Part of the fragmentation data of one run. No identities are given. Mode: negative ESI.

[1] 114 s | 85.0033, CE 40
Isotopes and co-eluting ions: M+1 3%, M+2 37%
57.992,44
74.055,5
85.003,999

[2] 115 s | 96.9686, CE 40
78.958,999
79.956,160

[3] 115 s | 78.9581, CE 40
63.961,999
78.958,402

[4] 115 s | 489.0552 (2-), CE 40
78.958,999
96.969,162
111.019,696
128.035,117
133.015,211
134.046,747
150.041,462
158.923,234
174.979,190
192.991,73
211.000,116
222.124,125
240.136,82
305.480,80
413.531,195
421.528,118
471.188,233
489.059,360

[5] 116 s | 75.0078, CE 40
72.992,51
75.008,999

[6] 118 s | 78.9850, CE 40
63.961,999
78.985,160

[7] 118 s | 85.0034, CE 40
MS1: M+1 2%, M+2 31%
57.033,9
57.992,53
85.003,999

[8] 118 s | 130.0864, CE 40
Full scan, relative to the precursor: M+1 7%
88.039,29
130.086,999

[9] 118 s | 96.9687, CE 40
78.958,999
79.956,145

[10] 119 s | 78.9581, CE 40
63.961,999
78.958,495

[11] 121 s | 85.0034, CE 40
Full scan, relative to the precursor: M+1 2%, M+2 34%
57.992,51
63.056,7
85.003,999

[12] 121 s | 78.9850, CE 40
63.961,999
78.985,154

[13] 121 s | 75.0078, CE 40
72.992,49
75.008,999

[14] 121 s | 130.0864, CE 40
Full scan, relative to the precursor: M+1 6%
88.039,26
130.086,999

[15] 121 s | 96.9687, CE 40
78.958,999
79.956,130

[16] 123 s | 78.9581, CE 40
63.961,999
78.958,721

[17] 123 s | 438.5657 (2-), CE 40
78.958,259
96.969,86
110.035,62
111.019,999
113.071,55
127.050,63
128.034,57
134.046,95
168.027,46
180.114,103
198.123,68
211.001,69
217.771,38
305.481,42
309.069,43
346.053,27
438.563,52
572.103,43

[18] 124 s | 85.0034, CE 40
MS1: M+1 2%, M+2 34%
57.033,6
57.992,50
85.003,999

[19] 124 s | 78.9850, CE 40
63.961,999
78.985,164

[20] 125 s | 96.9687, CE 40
78.958,999
79.956,113

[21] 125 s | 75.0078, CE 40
56.011,7
72.992,41
75.008,999

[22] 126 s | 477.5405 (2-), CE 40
78.958,790
96.957,69
96.969,87
111.019,999
128.035,135
133.015,117
150.040,333
158.924,226
174.979,117
192.990,50
211.000,123
272.957,93
344.040,53
401.528,52
402.018,115
417.130,70
421.528,102
477.539,288

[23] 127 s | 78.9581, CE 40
63.961,999
78.958,908

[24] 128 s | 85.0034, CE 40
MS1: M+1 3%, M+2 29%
57.033,9
57.992,61
85.003,999

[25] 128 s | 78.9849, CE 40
63.961,999
78.985,151

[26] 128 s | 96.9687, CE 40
78.958,999
79.956,101

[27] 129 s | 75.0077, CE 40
72.992,45
75.008,999

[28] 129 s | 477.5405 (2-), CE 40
78.958,718
96.957,50
96.969,93
111.019,999
128.034,110
133.014,140
150.041,293
158.924,223
174.979,112
192.989,63
210.999,115
216.393,68
272.956,45
305.477,73
402.017,150
421.529,90
477.539,231
650.055,43

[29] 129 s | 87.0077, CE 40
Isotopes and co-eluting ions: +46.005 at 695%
63.407,999

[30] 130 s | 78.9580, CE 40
63.961,999
78.958,805

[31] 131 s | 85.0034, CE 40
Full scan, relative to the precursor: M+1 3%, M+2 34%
57.992,53
85.003,999

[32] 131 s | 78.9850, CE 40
63.961,999
78.985,153

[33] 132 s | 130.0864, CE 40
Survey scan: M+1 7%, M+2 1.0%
88.039,30
130.086,999

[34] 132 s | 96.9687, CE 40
78.958,999
79.956,121

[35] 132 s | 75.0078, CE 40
72.992,55
75.008,999

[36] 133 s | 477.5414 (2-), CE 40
78.958,667
96.969,88
110.035,35
111.019,999
128.034,110
133.015,110
150.041,261
158.925,192
174.979,96
192.991,52
211.001,98
272.957,50
305.017,31
344.034,52
402.016,136
421.527,85
459.167,31
477.542,243

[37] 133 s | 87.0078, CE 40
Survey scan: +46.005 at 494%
72.992,999
75.606,935

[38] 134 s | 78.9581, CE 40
63.961,999
78.958,657

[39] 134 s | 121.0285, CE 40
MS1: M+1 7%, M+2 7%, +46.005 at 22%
92.025,9
121.028,999

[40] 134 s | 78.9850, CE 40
63.961,999
78.985,151

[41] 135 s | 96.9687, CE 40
78.958,999
79.956,156

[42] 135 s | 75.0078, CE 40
72.992,50
75.008,999

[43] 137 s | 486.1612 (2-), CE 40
78.958,999
88.388,22
96.969,246
109.041,26
127.050,103
128.034,151
145.060,57
218.348,61
238.082,56
256.093,25
288.341,24
305.481,70
468.169,43
893.356,89

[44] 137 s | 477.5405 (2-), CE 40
78.958,653
96.968,92
111.019,999
116.071,102
128.034,999
129.037,327
130.039,208
133.016,100
150.042,333
158.924,235
174.980,128
183.113,163
211.002,98
227.103,252
228.105,182
229.112,171
402.020,87
477.534,216

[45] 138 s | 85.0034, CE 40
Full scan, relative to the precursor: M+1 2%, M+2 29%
57.992,47
85.003,999

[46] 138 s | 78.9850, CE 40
63.961,999
78.985,162

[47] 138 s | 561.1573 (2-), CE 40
78.958,999
96.008,58
96.969,189
116.927,31
125.035,33
127.050,51
128.034,118
184.073,35
225.051,25
271.104,26
305.439,51
305.529,108
503.161,54
512.162,70
552.145,54
561.158,231
1025.328,50
1043.380,72

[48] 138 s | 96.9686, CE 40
78.958,999
79.956,215

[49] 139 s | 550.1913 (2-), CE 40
78.958,999
82.029,36
96.969,293
102.055,19
111.019,50
126.019,21
127.050,110
128.034,237
145.062,37
146.045,52
194.094,25
238.084,93
305.481,16
388.173,24
501.200,56
512.210,26
1003.412,20
1021.428,108

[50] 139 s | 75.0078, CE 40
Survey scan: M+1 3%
57.052,6
72.992,58
75.008,999

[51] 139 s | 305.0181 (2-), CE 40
53.436,22
55.121,27
78.958,68
111.019,999
146.520,24
147.699,25
149.375,27
211.001,35
216.201,82

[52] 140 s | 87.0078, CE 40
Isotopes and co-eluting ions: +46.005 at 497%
57.665,999

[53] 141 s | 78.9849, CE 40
63.961,999
78.985,157

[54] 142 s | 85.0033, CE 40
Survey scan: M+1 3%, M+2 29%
57.992,51
85.003,999

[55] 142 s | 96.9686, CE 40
78.958,999
79.956,267

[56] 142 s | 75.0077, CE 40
72.992,47
75.008,999

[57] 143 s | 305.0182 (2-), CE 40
54.666,19
78.958,75
80.964,26
96.968,25
111.019,999
112.935,35
211.000,19
218.442,48
305.022,30

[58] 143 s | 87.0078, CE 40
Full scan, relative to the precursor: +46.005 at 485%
78.694,999

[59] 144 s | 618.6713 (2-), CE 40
96.008,117
96.969,184
116.927,80
127.050,127
128.034,999
130.086,56
146.045,83
167.045,70
214.170,75
239.067,108
257.079,73
305.460,65
560.675,153
569.681,246
574.241,91
600.235,58
609.664,111
1158.363,60

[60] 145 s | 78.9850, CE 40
63.961,999
78.985,157

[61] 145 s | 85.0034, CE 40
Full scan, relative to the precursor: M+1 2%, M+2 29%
57.992,52
85.003,999

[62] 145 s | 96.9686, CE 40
78.958,999
79.956,355

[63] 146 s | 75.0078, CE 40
72.992,53
75.008,999

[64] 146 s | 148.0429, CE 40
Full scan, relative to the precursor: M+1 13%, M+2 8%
58.381,421
68.169,448
148.041,999

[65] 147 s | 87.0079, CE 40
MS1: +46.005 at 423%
56.848,999
83.344,918

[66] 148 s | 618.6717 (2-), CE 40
96.008,235
96.968,458
113.034,81
125.035,139
127.050,254
128.034,999
167.045,99
222.124,88
225.051,94
239.066,82
369.196,91
560.673,353
569.682,679
600.236,181
609.661,187
618.667,990
1060.392,82
1158.385,168

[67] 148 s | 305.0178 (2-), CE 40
70.139,23
71.013,42
78.958,59
80.964,27
88.039,52
96.968,23
107.814,22
110.034,30
111.019,999
115.002,65
132.029,32
189.068,115
190.053,49
211.003,34
219.881,42
422.615,24

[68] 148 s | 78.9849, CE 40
63.961,999
78.985,160

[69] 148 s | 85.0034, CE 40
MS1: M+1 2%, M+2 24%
57.992,46
85.003,999

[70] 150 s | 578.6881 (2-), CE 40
84.045,105
96.008,553
96.969,716
125.035,104
127.050,187
128.034,399
145.061,68
184.072,59
225.051,177
456.655,61
505.660,112
520.694,432
529.702,149
560.678,73
569.682,999
578.688,527
1042.379,64
1060.405,135

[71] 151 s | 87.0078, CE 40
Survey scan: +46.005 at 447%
61.857,999

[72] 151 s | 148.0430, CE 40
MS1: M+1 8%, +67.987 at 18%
61.777,484
74.668,423
88.338,432
105.195,527
148.040,999

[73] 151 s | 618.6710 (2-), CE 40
96.008,122
96.969,243
125.035,73
127.050,192
128.034,999
146.046,102
167.045,112
213.995,78
214.045,101
239.071,107
305.493,184
545.639,86
560.678,168
569.681,389
600.236,148
609.663,174
618.667,630
1158.380,111

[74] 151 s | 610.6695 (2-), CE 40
96.008,143
96.969,291
110.035,40
111.019,214
125.035,76
127.051,76
128.034,154
134.047,63
158.925,64
211.002,59
225.053,49
537.639,59
552.673,181
561.680,301
601.670,43
610.669,999
1124.346,42
1142.353,117
